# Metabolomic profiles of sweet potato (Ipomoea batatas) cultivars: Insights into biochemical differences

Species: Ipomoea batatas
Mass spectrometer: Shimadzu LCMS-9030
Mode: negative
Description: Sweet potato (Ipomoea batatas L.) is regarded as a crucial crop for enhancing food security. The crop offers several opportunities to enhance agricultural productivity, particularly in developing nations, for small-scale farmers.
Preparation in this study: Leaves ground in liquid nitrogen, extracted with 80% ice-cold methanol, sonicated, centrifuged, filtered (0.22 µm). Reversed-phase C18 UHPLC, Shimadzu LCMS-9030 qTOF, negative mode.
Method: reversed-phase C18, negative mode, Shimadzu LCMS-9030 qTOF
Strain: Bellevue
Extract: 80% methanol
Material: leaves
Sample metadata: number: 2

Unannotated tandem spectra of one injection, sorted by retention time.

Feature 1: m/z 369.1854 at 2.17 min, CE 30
109.0298,6
127.0389,4
129.0188,6
135.0466,2
207.0509,100

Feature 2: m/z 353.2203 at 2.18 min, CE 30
109.0296,5
111.0449,5
127.0406,5
134.0357,6
135.0447,100
137.0237,9
161.0239,8
173.0450,76
179.0341,41
191.0560,62

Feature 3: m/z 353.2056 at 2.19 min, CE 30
107.0490,4
111.0456,4
134.0367,8
135.0447,100
137.0240,7
155.0363,4
161.0240,6
173.0455,77
179.0351,41
191.0557,70

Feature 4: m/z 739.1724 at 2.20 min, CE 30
207.0509,100

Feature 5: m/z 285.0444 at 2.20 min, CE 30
109.0300,20
119.0497,100
120.9964,36

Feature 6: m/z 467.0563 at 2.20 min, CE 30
153.0197,40
179.0336,33
207.0546,100

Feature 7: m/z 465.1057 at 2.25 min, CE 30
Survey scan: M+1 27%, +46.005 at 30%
275.0586,100

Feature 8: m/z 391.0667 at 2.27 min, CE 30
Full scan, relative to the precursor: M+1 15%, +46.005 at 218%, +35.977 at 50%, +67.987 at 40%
135.0430,100

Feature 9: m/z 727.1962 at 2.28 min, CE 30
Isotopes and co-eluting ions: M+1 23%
112.4260,60
199.0253,100
433.4697,52

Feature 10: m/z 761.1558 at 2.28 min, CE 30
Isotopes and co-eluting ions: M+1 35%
391.0624,100

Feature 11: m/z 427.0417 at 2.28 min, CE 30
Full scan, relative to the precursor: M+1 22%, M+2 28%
169.3003,24
391.0634,100

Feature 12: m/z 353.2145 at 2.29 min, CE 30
109.0289,3
111.0450,7
134.0370,9
135.0448,100
137.0252,3
155.0342,5
161.0246,11
173.0451,72
179.0348,40
191.0554,68

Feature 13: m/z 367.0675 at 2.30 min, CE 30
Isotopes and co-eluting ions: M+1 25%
137.0249,100

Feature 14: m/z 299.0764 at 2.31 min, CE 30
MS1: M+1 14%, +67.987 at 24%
137.0246,100

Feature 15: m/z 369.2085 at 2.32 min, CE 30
109.0295,4
127.0402,3
129.0184,6
135.0442,4
207.0510,100
207.1337,4

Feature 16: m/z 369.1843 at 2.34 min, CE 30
109.0289,4
127.0405,3
129.0187,7
207.0507,100

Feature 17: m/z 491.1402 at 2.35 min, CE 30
114.1092,100

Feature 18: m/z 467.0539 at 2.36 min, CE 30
207.0518,100

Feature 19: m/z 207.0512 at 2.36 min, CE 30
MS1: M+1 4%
129.0184,100

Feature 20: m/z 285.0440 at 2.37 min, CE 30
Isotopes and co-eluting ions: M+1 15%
109.0279,20
119.0498,100

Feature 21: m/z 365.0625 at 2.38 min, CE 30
123.0461,51
167.0342,100

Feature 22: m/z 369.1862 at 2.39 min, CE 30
109.0285,4
127.0396,3
129.0185,7
135.0445,3
207.0508,100

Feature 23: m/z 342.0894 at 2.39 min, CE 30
211.7308,100

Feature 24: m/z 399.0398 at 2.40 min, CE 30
153.0187,100

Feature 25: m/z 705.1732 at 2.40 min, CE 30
339.0531,69
513.1091,100

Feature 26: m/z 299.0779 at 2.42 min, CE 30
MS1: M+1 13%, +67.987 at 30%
137.0244,100

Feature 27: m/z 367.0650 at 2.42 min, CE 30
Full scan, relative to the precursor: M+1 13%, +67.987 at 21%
137.0242,100

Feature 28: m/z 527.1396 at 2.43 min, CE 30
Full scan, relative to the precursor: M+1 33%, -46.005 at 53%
301.0735,100
424.0490,57

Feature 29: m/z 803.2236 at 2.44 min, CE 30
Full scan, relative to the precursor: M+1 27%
299.0552,100

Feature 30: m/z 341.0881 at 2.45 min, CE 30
135.0448,100
161.0232,24

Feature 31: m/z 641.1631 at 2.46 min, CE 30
175.0619,100
183.6372,20
191.0568,40

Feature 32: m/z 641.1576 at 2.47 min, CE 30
175.0600,100
294.6037,16

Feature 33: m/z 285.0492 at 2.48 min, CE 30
119.0504,100
153.0198,76

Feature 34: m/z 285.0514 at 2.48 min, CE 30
109.0285,67
119.0500,100
152.0102,41

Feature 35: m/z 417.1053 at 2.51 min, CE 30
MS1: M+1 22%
152.0115,100
417.1054,23

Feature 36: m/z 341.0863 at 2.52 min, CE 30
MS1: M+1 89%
135.0443,100
161.0236,47

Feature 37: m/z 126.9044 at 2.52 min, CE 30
126.9040,100

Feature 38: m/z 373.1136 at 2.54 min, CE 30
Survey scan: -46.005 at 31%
175.0606,100

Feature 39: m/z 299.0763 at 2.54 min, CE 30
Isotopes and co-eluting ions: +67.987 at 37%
137.0237,100

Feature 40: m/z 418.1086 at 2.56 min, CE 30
152.0106,100

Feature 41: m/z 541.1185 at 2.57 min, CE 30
383.0964,100

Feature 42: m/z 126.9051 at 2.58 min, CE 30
126.9057,100

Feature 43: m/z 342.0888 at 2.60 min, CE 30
134.0459,100

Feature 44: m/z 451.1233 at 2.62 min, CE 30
245.0830,100

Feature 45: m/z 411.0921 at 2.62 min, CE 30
203.0326,100

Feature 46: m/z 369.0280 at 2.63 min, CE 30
161.0244,13
207.0512,100

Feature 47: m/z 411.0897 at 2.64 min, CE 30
181.0505,54
203.0334,100

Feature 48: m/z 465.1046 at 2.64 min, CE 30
285.0418,100

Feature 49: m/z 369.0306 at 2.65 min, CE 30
125.0263,13
207.0514,100

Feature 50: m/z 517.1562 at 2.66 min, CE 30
173.0446,100

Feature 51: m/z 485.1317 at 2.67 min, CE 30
417.1033,100

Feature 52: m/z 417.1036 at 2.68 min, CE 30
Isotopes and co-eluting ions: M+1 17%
107.9972,8
108.0207,37
109.0289,24
152.0112,100
153.0206,7
241.0726,13
417.1071,50

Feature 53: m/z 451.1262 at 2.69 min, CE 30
289.0705,100

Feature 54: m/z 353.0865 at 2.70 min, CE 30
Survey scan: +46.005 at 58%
191.0558,100

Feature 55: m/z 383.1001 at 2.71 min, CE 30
161.0228,100

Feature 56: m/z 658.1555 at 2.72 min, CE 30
192.9966,100

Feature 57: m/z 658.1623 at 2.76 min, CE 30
161.5003,25
191.0565,90
192.9967,100
272.0919,39

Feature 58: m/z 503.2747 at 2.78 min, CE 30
113.0209,4
135.0466,3
161.0239,92
179.0348,35
221.0461,5
251.0559,19
281.0668,29
323.0790,5
341.0855,4
383.0990,100

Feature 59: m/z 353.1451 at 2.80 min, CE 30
135.0456,43
191.0555,100

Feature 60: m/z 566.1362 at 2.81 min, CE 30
177.7732,34
281.0693,100
383.0981,92
